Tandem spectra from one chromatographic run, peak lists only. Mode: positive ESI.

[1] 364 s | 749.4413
|m/z|rel. int.|
|-----|-----|
|324.1892|0.007|
|338.2060|0.006|
|434.2298|0.006|
|437.2755|0.013|
|438.2776|0.006|
|477.2670|0.006|
|505.2617|0.011|
|523.2702|0.024|
|524.2701|0.007|
|590.3513|0.018|
|591.3481|0.007|
|592.3355|0.011|
|618.3514|0.015|
|619.3475|0.007|
|636.3589|0.179|
|637.3608|0.051|
|638.3654|0.010|
|705.4124|0.019|
|706.4349|0.009|
|731.4269|0.007|
|732.4344|0.007|
|749.4421|1.000|

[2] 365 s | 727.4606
|m/z|rel. int.|
|-----|-----|
|72.0824|0.100|
|86.0971|0.055|
|157.1353|0.147|
|185.1307|0.104|
|211.1504|0.052|
|245.1856|0.067|
|285.1763|0.093|
|295.1643|0.377|
|296.1734|0.091|
|313.1755|0.595|
|314.1791|0.153|
|366.2383|0.114|
|384.2543|0.227|
|394.2339|0.661|
|395.2367|0.144|
|396.2374|0.056|
|412.2440|1.000|
|413.2461|0.267|
|483.2828|0.743|
|484.2886|0.224|
|596.3619|0.077|
|597.3815|0.052|

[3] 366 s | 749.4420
|m/z|rel. int.|
|-----|-----|
|590.3560|0.027|
|636.3571|0.210|
|637.3584|0.090|
|747.3636|0.032|
|747.4207|0.044|
|749.4421|1.000|

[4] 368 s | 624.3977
|m/z|rel. int.|
|-----|-----|
|393.9707|0.025|
|455.9870|0.022|
|475.9929|0.024|
|477.9903|0.043|
|540.0060|0.115|
|558.0167|0.041|
|622.0286|1.000|

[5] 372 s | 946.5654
|m/z|rel. int.|
|-----|-----|
|832.4904|0.081|
|946.5660|1.000|

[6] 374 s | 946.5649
|m/z|rel. int.|
|-----|-----|
|211.1432|0.075|
|239.1405|0.066|
|393.2546|0.300|
|394.2439|0.084|
|534.3286|0.098|
|633.3983|0.069|
|704.4308|0.062|
|832.4830|0.109|
|833.4786|0.079|
|946.5621|1.000|

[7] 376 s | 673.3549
|m/z|rel. int.|
|-----|-----|
|371.1674|0.116|
|437.1891|0.260|
|438.2016|0.080|
|673.3557|1.000|

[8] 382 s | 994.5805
|m/z|rel. int.|
|-----|-----|
|199.1827|0.050|
|295.1621|0.074|
|313.1745|0.184|
|384.2411|0.063|
|394.2319|0.236|
|395.2402|0.118|
|399.2268|0.076|
|412.2443|0.618|
|413.2504|0.178|
|483.2818|1.000|
|484.2832|0.259|
|512.3083|0.247|
|513.3122|0.093|
|583.3439|0.143|
|584.3516|0.085|
|596.3674|0.408|
|597.3674|0.213|
|598.3875|0.042|
|682.4122|0.041|
|709.4490|0.093|
|710.4659|0.052|
|991.5835|0.080|

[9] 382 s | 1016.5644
|m/z|rel. int.|
|-----|-----|
|406.2344|0.087|
|505.3076|0.055|
|588.3366|0.080|
|606.3404|0.055|
|687.4070|0.079|
|776.4647|0.055|
|777.4578|0.036|
|889.5358|0.037|
|1016.5637|1.000|

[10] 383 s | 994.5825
|m/z|rel. int.|
|-----|-----|
|72.0811|0.039|
|185.1254|0.032|
|199.1806|0.040|
|227.1730|0.033|
|295.1667|0.061|
|313.1781|0.115|
|384.2464|0.045|
|394.2356|0.184|
|399.2262|0.069|
|412.2433|0.709|
|413.2462|0.128|
|483.2810|1.000|
|484.2846|0.266|
|512.3057|0.192|
|513.3113|0.088|
|583.3424|0.119|
|584.3432|0.042|
|596.3663|0.374|
|597.3654|0.157|
|598.3686|0.039|
|709.4518|0.097|
|710.4487|0.056|

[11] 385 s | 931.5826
|m/z|rel. int.|
|-----|-----|
|930.5638|0.038|
|931.5856|1.000|

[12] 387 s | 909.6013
|m/z|rel. int.|
|-----|-----|
|154.1254|0.085|
|182.1175|0.712|
|295.2019|0.786|
|296.2062|0.234|
|311.2358|0.184|
|377.1805|0.145|
|394.2702|0.633|
|395.2735|0.203|
|424.3159|0.107|
|477.3073|1.000|
|478.3118|0.338|
|495.3185|0.445|
|496.3222|0.206|
|576.3746|0.967|
|577.3784|0.372|
|578.3769|0.114|
|594.3829|0.379|
|595.3915|0.110|
|665.4227|0.864|
|666.4258|0.393|
|778.5048|0.202|
|779.5093|0.115|

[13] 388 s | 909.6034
|m/z|rel. int.|
|-----|-----|
|154.1228|0.138|
|182.1186|0.622|
|201.1231|0.070|
|272.1581|0.068|
|295.2019|1.000|
|296.2056|0.146|
|366.2797|0.124|
|394.2710|0.694|
|395.2721|0.173|
|477.3070|0.830|
|478.3122|0.202|
|479.3109|0.063|
|495.3184|0.490|
|496.3206|0.145|
|576.3763|0.765|
|577.3799|0.250|
|594.3872|0.290|
|595.3857|0.084|
|665.4252|0.785|
|666.4260|0.250|
|778.5042|0.159|
|779.5046|0.086|

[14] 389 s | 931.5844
|m/z|rel. int.|
|-----|-----|
|818.5051|0.031|
|931.5841|1.000|

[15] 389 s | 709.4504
|m/z|rel. int.|
|-----|-----|
|72.0826|0.072|
|86.0968|0.038|
|157.1337|0.090|
|171.1123|0.044|
|183.1133|0.122|
|185.1278|0.050|
|245.1879|0.056|
|254.1524|0.073|
|267.1746|0.024|
|295.1662|0.778|
|296.1686|0.124|
|297.1723|0.025|
|298.2169|0.026|
|316.2242|0.028|
|366.2374|0.055|
|394.2347|1.000|
|395.2357|0.281|
|396.2397|0.033|
|465.2712|0.401|
|466.2767|0.201|
|467.2758|0.022|
|578.3574|0.065|

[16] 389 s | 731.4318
|m/z|rel. int.|
|-----|-----|
|324.1838|0.011|
|437.2743|0.018|
|438.2758|0.011|
|505.2623|0.034|
|506.2693|0.011|
|520.3055|0.014|
|572.3328|0.025|
|618.3474|0.197|
|619.3460|0.091|
|620.3564|0.022|
|731.4311|1.000|

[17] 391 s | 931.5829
|m/z|rel. int.|
|-----|-----|
|86.0980|0.041|
|155.0809|0.042|
|223.1053|0.030|
|280.1263|0.019|
|297.2132|0.020|
|302.1499|0.034|
|325.2115|0.111|
|326.2125|0.019|
|327.2153|0.013|
|377.1827|0.183|
|378.1852|0.064|
|379.1842|0.021|
|438.2954|0.160|
|439.2947|0.052|
|440.3017|0.018|
|490.2686|0.029|
|551.3803|0.024|
|552.3779|0.017|
|818.5011|0.030|
|929.4579|0.014|
|931.5811|1.000|

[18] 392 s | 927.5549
|m/z|rel. int.|
|-----|-----|
|155.0805|0.275|
|182.1198|0.258|
|325.2094|0.717|
|377.1819|1.000|
|394.2675|0.294|
|438.2971|0.808|
|439.3014|0.400|
|477.3098|0.308|
|495.3113|0.222|
|551.3809|0.422|
|576.3853|0.258|
|577.3724|0.286|
|641.2711|0.214|
|665.4218|0.422|
|818.4817|0.331|
|927.5497|0.233|

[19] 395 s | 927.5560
|m/z|rel. int.|
|-----|-----|
|70.0662|0.055|
|86.0978|0.167|
|120.0807|0.068|
|127.0847|0.043|
|155.0808|0.142|
|177.1024|0.068|
|223.1078|0.143|
|274.1550|0.082|
|297.2193|0.081|
|302.1499|0.124|
|325.2112|0.712|
|326.2139|0.106|
|377.1825|1.000|
|378.1837|0.208|
|438.2943|0.670|
|439.3019|0.178|
|477.3130|0.049|
|490.2689|0.072|
|491.2649|0.047|
|551.3848|0.160|
|552.3859|0.061|
|927.5483|0.099|

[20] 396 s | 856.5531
|m/z|rel. int.|
|-----|-----|
|86.0972|0.154|
|155.0817|0.076|
|166.0878|0.025|
|170.1551|0.036|
|198.1504|0.123|
|199.1817|0.063|
|227.1755|0.035|
|311.2332|1.000|
|312.2375|0.244|
|313.2370|0.042|
|320.1598|0.558|
|321.1615|0.104|
|396.3263|0.070|
|424.3174|0.768|
|425.3207|0.222|
|426.3247|0.032|
|433.2465|0.071|
|537.4006|0.214|
|538.4079|0.111|

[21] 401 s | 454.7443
|m/z|rel. int.|
|-----|-----|
|120.0814|0.558|
|121.0841|0.081|
|194.1142|0.043|
|276.1510|0.050|
|290.1748|0.050|
|303.6815|0.100|
|304.1700|0.044|
|309.1887|0.049|
|329.6951|0.130|
|330.1966|0.082|
|332.1940|0.053|
|332.6941|0.055|
|352.6988|0.661|
|353.1982|0.262|
|353.6990|0.079|
|358.2066|0.204|
|358.7089|0.082|
|381.2090|1.000|
|381.7119|0.550|
|382.2092|0.092|
|431.7359|0.046|
|454.7437|0.241|

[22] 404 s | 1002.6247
|m/z|rel. int.|
|-----|-----|
|150.0938|0.141|
|178.0863|0.148|
|275.1371|0.396|
|360.2254|0.167|
|388.2230|0.666|
|389.2256|0.182|
|459.2943|0.135|
|487.2925|0.652|
|488.2941|0.256|
|570.3300|0.829|
|571.3309|0.360|
|588.3376|0.416|
|589.3369|0.171|
|669.3977|0.942|
|670.4033|0.552|
|687.4085|0.501|
|688.4130|0.265|
|758.4447|1.000|
|759.4481|0.404|
|760.4528|0.120|
|871.5291|0.250|
|872.5408|0.123|

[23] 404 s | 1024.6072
|m/z|rel. int.|
|-----|-----|
|911.5305|0.027|
|1024.6039|1.000|

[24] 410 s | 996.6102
|m/z|rel. int.|
|-----|-----|
|883.5222|0.058|
|996.6101|1.000|

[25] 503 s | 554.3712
|m/z|rel. int.|
|-----|-----|
|554.3716|1.000|

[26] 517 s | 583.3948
|m/z|rel. int.|
|-----|-----|
|558.0266|0.036|
|583.3938|1.000|

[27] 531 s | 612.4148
|m/z|rel. int.|
|-----|-----|
|612.4141|1.000|

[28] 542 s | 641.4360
|m/z|rel. int.|
|-----|-----|
|283.2618|0.067|
|641.4371|1.000|

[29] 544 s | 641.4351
|m/z|rel. int.|
|-----|-----|
|641.4379|1.000|

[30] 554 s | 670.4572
|m/z|rel. int.|
|-----|-----|
|311.2940|0.054|
|670.4562|1.000|

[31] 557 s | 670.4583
|m/z|rel. int.|
|-----|-----|
|670.4578|1.000|
|670.9580|0.770|

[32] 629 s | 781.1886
|m/z|rel. int.|
|-----|-----|
|779.5716|0.033|
|781.1913|1.000|

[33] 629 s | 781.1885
|m/z|rel. int.|
|-----|-----|
|781.1905|1.000|

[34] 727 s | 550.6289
|m/z|rel. int.|
|-----|-----|
|173.9880|0.040|
|550.6302|1.000|

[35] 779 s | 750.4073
|m/z|rel. int.|
|-----|-----|
|295.8906|0.034|
|317.8730|0.053|
|367.9579|0.036|
|541.9347|0.034|
|709.3771|1.000|
|710.3809|0.584|
|711.3772|0.439|
|712.3833|0.197|
|713.3831|0.054|

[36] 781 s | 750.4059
|m/z|rel. int.|
|-----|-----|
|295.8970|0.021|
|317.8763|0.031|
|709.3798|1.000|
|710.3828|0.548|
|711.3806|0.491|
|712.3829|0.231|
|713.3873|0.035|

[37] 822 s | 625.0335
|m/z|rel. int.|
|-----|-----|
|393.9700|0.025|
|455.9873|0.021|
|475.9942|0.025|
|477.9886|0.045|
|540.0060|0.107|
|558.0165|0.040|
|622.0289|1.000|
|623.0317|0.170|

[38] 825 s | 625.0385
|m/z|rel. int.|
|-----|-----|
|393.9703|0.026|
|455.9869|0.024|
|475.9937|0.025|
|477.9893|0.048|
|540.0062|0.126|
|558.0159|0.043|
|622.0291|1.000|
|623.0319|0.180|

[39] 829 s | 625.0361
|m/z|rel. int.|
|-----|-----|
|393.9705|0.029|
|455.9874|0.024|
|475.9937|0.027|
|477.9898|0.048|
|540.0054|0.123|
|558.0164|0.043|
|622.0288|1.000|
|623.0320|0.182|

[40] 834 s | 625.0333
|m/z|rel. int.|
|-----|-----|
|393.9698|0.023|
|455.9879|0.020|
|475.9939|0.025|
|477.9888|0.043|
|540.0063|0.116|
|558.0171|0.040|
|622.0291|1.000|
|623.0320|0.177|

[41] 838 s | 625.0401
|m/z|rel. int.|
|-----|-----|
|393.9713|0.026|
|475.9934|0.024|
|477.9892|0.043|
|540.0056|0.112|
|558.0168|0.042|
|622.0292|1.000|
|623.0319|0.174|

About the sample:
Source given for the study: food metagenome
Mass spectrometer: maXis
Preparation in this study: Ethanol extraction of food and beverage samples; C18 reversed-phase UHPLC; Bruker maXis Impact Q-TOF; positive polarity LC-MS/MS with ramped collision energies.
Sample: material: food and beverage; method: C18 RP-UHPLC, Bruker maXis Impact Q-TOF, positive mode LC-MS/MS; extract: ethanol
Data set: Global Foodomics dataset 3500
